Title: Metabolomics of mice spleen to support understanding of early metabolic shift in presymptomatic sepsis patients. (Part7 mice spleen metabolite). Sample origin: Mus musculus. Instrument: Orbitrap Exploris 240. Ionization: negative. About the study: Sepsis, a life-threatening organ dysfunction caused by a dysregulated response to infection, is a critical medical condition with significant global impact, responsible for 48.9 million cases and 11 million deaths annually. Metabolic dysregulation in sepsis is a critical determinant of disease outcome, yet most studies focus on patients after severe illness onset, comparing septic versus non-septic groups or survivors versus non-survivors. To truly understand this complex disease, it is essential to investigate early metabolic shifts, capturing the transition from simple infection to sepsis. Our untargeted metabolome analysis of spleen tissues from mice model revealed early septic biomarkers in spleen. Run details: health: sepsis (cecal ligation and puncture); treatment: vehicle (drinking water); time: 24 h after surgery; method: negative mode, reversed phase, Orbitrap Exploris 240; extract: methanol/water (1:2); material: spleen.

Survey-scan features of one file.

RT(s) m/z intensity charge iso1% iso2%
344 358.123 4.7e5 - - -
344 338.184 3.3e5 - - -
344 389.053 3.3e5 - - -
344 896.998 3.0e5 2 95 -
344 452.177 2.4e5 - - -
344 126.881 1.8e5 - - -
344 379.024 1.8e5 - - -
344 344.055 1.5e5 - - -
344 368.995 1.1e5 - - -
344 312.118 7.7e4 - - -
345 136.910 2.4e5 - - -
345 374.160 1.8e5 - - -
345 354.144 1.8e5 - - -
345 432.160 1.7e5 - - -
345 239.903 1.6e5 - - -
345 371.266 1.3e5 - - -
345 131.035 1.3e5 - - -
345 401.179 9.9e4 - - -
345 375.171 8.8e4 - - -
345 182.897 7.7e4 - - -
345 197.902 7.7e4 - - -
345 219.846 6.7e4 - - -
346 580.285 6.0e5 1 30 -
346 904.516 6.0e5 2 104 -
346 135.902 4.7e5 - - -
346 207.931 2.1e5 - - -
346 487.118 2.0e5 - - -
346 215.868 1.8e5 - - -
346 177.957 1.7e5 - - -
346 125.873 1.6e5 - - -
346 227.894 1.5e5 - - -
346 211.918 1.1e5 - - -
346 483.221 1.1e5 - - -
346 127.870 1.0e5 - - -
346 314.172 1.0e5 - - -
346 361.117 7.6e4 - - -
346 422.042 7.0e4 - - -
346 167.928 6.5e4 - - -
346 357.214 2.4e5 1 14 -
346 387.102 2.2e5 - - -
346 373.123 2.2e5 - - -
346 393.128 1.5e5 - - -
346 227.104 1.4e5 - - -
346 424.058 1.3e5 - - -
346 369.031 1.3e5 - - -
346 309.109 1.2e5 - - -
346 302.172 1.1e5 - - -
346 414.029 9.7e4 - - -
346 349.026 7.8e4 - - -
346 391.112 7.5e4 - - -
346 358.047 7.1e4 - - -
347 358.198 5.7e5 1 16 -
347 290.115 2.8e5 - - -
347 410.205 2.1e5 - - -
347 593.311 1.8e5 1 32 -
347 498.246 1.3e5 - - -
347 393.039 1.1e5 - - -
347 478.241 1.0e5 - - -
347 377.044 9.5e4 - - -
347 363.168 8.3e4 - - -
348 88.040 3.0e5 - - -
348 583.150 2.4e5 - - -
348 372.139 2.0e5 1 20 -
348 306.992 1.9e5 - - -
348 271.015 1.8e5 - - -
348 403.068 1.8e5 - - -
348 477.257 1.6e5 - - -
348 308.000 1.5e5 - - -
348 254.080 1.1e5 - - -
348 358.071 1.1e5 - - -
348 343.976 1.1e5 - - -
348 272.023 1.1e5 - - -
348 281.099 1.1e5 - - -
348 400.170 9.3e4 - - -
348 288.156 8.0e4 - - -
348 505.288 7.8e4 - - -
348 317.021 7.3e4 - - -
348 348.041 7.2e4 - - -
348 383.011 7.1e4 - - -
348 342.968 6.7e4 - - -
348 507.131 6.2e5 1 26 -
348 471.225 5.5e5 - - -
348 560.114 4.3e5 1 33 31
348 359.974 3.9e5 - - -
348 543.108 3.6e5 - - -
348 570.142 3.1e5 1 38 -
348 331.141 2.5e5 - - -
348 361.971 2.3e5 - - -
348 335.034 2.3e5 - - -
348 325.005 2.2e5 - - -
348 350.172 2.1e5 1 23 -
348 360.981 1.7e5 - - -
348 334.026 1.5e5 - - -
348 564.256 1.3e5 - - -
348 376.037 1.1e5 - - -
348 303.096 1.1e5 - - -
348 362.978 1.0e5 - - -
348 337.034 9.5e4 - - -
348 349.101 9.3e4 - - -
348 480.964 9.2e4 - - -
